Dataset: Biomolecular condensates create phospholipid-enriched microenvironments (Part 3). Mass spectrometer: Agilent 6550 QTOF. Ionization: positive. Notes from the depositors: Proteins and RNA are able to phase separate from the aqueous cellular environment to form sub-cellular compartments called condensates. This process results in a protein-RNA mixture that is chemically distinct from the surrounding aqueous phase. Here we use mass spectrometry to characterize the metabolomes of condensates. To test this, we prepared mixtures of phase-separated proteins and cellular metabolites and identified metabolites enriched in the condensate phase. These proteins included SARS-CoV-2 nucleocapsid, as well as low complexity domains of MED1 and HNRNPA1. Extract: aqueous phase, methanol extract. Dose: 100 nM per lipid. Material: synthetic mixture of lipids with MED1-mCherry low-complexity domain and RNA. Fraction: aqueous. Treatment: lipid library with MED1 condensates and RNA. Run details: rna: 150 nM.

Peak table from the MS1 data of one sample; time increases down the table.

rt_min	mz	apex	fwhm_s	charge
26.34	241.179	8.3e3	10	-
26.38	346.011	5.0e4	10	-
26.38	323.135	3.3e4	10	-
26.38	241.217	2.3e4	10	-
26.38	341.198	2.3e4	10	-
26.38	289.250	1.7e4	10	-
26.38	247.227	1.6e4	10	-
26.38	358.225	1.5e4	10	-
26.38	229.089	1.2e4	10	-
26.38	251.129	1.2e4	10	-
26.38	109.066	1.0e4	10	-
26.38	281.250	1.0e4	10	-
26.38	229.180	1.0e4	10	-
26.38	255.193	9.5e3	7	-
26.38	191.144	9.4e3	10	-
26.38	297.224	9.4e3	15	-
26.39	269.134	5.1e4	35	-
26.39	283.197	4.9e4	35	-
26.39	263.231	4.8e4	35	-
26.39	177.083	3.1e4	35	-
26.39	349.137	2.3e4	35	-
26.39	279.269	1.5e4	10	-
26.39	195.169	1.4e4	35	-
26.39	275.160	1.3e4	35	-
26.39	292.193	1.3e4	35	-
26.39	281.169	1.3e4	35	-
26.39	336.233	1.3e4	19	-
26.39	353.230	1.1e4	35	-
26.39	232.150	1.1e4	35	-
26.39	241.146	1.0e4	10	-
26.41	327.202	3.6e4	35	-
26.41	107.044	3.2e4	35	-
26.41	323.180	2.6e4	35	-
26.41	187.091	2.3e4	35	-
26.41	270.201	2.0e4	35	-
26.41	365.162	1.8e4	35	-
26.41	217.116	1.3e4	35	-
26.41	173.082	1.1e4	35	-
26.45	335.228	5.2e4	35	-
26.45	238.220	4.8e4	35	-
26.45	338.228	3.4e4	35	-
26.45	213.143	2.4e4	35	-
26.45	269.242	2.0e4	35	-
26.45	171.096	2.0e4	35	-
26.45	207.169	1.9e4	35	-
26.45	259.191	1.8e4	6	-
26.45	179.065	1.8e4	35	-
26.45	253.210	1.5e4	35	-
26.45	181.117	1.4e4	35	-
26.45	123.075	1.3e4	35	-
26.45	179.101	1.3e4	35	-
26.45	371.255	1.3e4	35	-
26.45	163.105	1.2e4	35	-
26.45	279.224	1.2e4	35	-
26.45	268.222	1.2e4	35	-
26.45	243.163	9.4e3	16	-
26.45	327.074	8.8e3	7	-
26.45	241.174	8.7e3	7	-
26.46	165.050	5.0e4	35	-
26.46	149.055	4.4e4	35	-
26.46	267.119	4.1e4	35	-
26.46	249.180	3.9e4	35	-
26.46	356.239	2.9e4	35	-
26.46	255.227	2.5e4	35	-
26.46	183.096	2.3e4	35	-
26.46	155.101	1.7e4	35	-
26.46	282.239	1.4e4	35	-
26.46	273.215	1.4e4	35	-
26.46	253.172	1.4e4	35	-
26.46	233.149	1.0e4	19	-
26.46	343.220	9.6e3	13	-
26.48	219.168	3.5e4	35	-
26.48	224.123	3.4e4	35	-
26.48	299.157	2.6e4	35	-
26.48	331.094	2.6e4	35	-
26.48	306.125	2.3e4	35	-
26.48	123.039	1.7e4	35	-
26.48	240.161	1.5e4	30	-
26.48	179.137	1.1e4	35	-
26.48	190.102	1.0e4	21	-
26.48	159.097	9.5e3	12	-
26.51	296.212	4.0e4	35	-
26.51	163.070	2.4e4	35	-
26.51	210.188	2.3e4	35	-
26.51	195.132	1.8e4	35	-
26.51	279.263	1.6e4	35	-
26.51	187.067	1.5e4	35	-
26.51	239.193	1.5e4	35	-
26.51	266.178	1.3e4	35	-
26.51	102.086	1.2e4	18	-
26.51	109.060	1.1e4	35	-
26.51	253.240	1.1e4	19	-
26.51	223.091	1.0e4	19	-
26.53	629.151	1.1e4	17	-
26.54	279.187	4.7e4	35	-
26.54	227.195	2.7e4	35	-
26.54	239.122	2.5e4	12	-
26.54	213.180	2.2e4	35	-
26.54	127.070	1.7e4	35	-
26.54	175.106	1.7e4	35	-
26.54	201.083	1.2e4	35	-
26.54	137.091	1.0e4	31	-
26.54	278.257	9.5e3	13	-
26.54	215.157	9.5e3	13	-
26.56	249.216	3.9e4	35	-
26.56	204.109	3.5e4	27	-
26.56	342.221	2.7e4	35	-
26.56	347.177	2.6e4	35	-
26.56	191.101	2.2e4	35	-
26.56	247.221	1.6e4	35	-
26.56	287.231	1.6e4	35	-
26.56	283.262	1.4e4	45	-
26.56	185.148	1.3e4	35	-
26.56	167.101	1.3e4	27	-
26.56	228.227	1.1e4	35	-
26.56	197.113	1.1e4	13	-
26.56	255.188	9.4e3	17	-
26.58	215.123	4.3e4	35	-
26.58	261.103	2.9e4	35	-
26.58	291.260	2.5e4	35	-
26.58	256.185	1.4e4	33	-
26.58	229.083	1.4e4	32	-
26.58	211.164	1.4e4	35	-
26.58	275.238	1.3e4	25	-
26.58	211.127	1.2e4	35	-
26.58	111.076	1.2e4	35	-
26.58	247.164	1.1e4	31	-
26.58	274.197	1.0e4	17	-
26.58	241.140	1.0e4	14	-
26.58	303.263	8.6e3	13	-
26.59	271.199	9.4e3	10	-
26.61	195.097	3.2e4	35	-
26.61	341.192	2.4e4	35	-
26.61	242.170	1.4e4	35	-
26.61	313.141	1.1e4	27	-
26.64	138.086	2.7e4	35	-
26.64	109.096	1.6e4	35	-
26.64	358.219	1.5e4	35	-
26.66	163.034	3.4e4	35	-
26.66	210.116	1.6e4	35	-
26.66	281.205	1.1e4	10	-
26.66	281.243	1.0e4	35	-
26.66	386.250	9.5e3	21	-
26.68	339.221	1.2e4	30	-
26.68	143.101	9.6e3	10	-
26.71	313.188	2.8e4	35	-
26.71	189.083	2.3e4	35	-
26.71	261.216	1.4e4	35	-
26.71	245.184	1.3e4	35	-
26.71	267.226	1.1e4	35	-
26.71	215.158	1.0e4	10	-
26.73	344.116	2.0e4	91	-
26.73	270.207	1.9e4	91	-
26.73	365.168	1.4e4	41	-
26.73	359.086	1.4e4	35	-
26.74	338.234	3.0e4	91	-
26.74	349.143	1.9e4	46	-
26.74	363.159	1.7e4	76	-
26.74	384.260	1.5e4	63	-
26.74	239.199	1.5e4	91	-
26.74	346.074	1.2e4	21	-
26.74	133.051	1.1e4	9	-
26.74	137.097	1.0e4	12	-
26.74	233.117	1.0e4	8	-
26.74	284.201	9.4e3	7	-
26.76	95.081	1.9e4	35	-
26.76	193.117	1.6e4	35	-
26.76	251.123	1.2e4	35	-
26.76	275.250	1.2e4	27	-
26.76	229.174	1.0e4	35	-
26.76	199.091	9.9e3	27	-
26.77	331.055	5.0e4	91	-
26.77	155.071	3.3e4	91	-
26.77	227.202	2.7e4	91	-
26.77	247.206	1.4e4	87	-
26.77	228.233	1.2e4	12	-
26.77	99.045	1.1e4	12	-
26.77	336.238	9.7e3	12	-
26.79	279.193	4.5e4	91	-
26.79	370.259	3.7e4	91	-
26.79	291.267	2.5e4	91	-
26.79	46.065	2.2e4	91	-
26.79	191.107	2.1e4	91	-
26.79	247.131	2.1e4	91	-
26.79	214.091	1.9e4	91	-
26.79	179.072	1.7e4	91	-
26.79	245.190	1.4e4	91	-
26.79	270.176	1.3e4	46	-
26.79	275.258	1.2e4	13	-
26.79	253.247	1.1e4	9	-
26.79	269.209	1.1e4	8	-
26.79	281.249	1.1e4	10	-
26.79	111.081	9.9e3	12	-
26.81	155.065	3.3e4	35	-
26.81	197.076	2.2e4	35	-
26.81	132.061	1.8e4	35	-
26.81	247.088	1.2e4	35	-
26.82	267.160	4.5e4	91	-
26.82	267.125	4.2e4	91	-
26.82	296.218	3.7e4	91	-
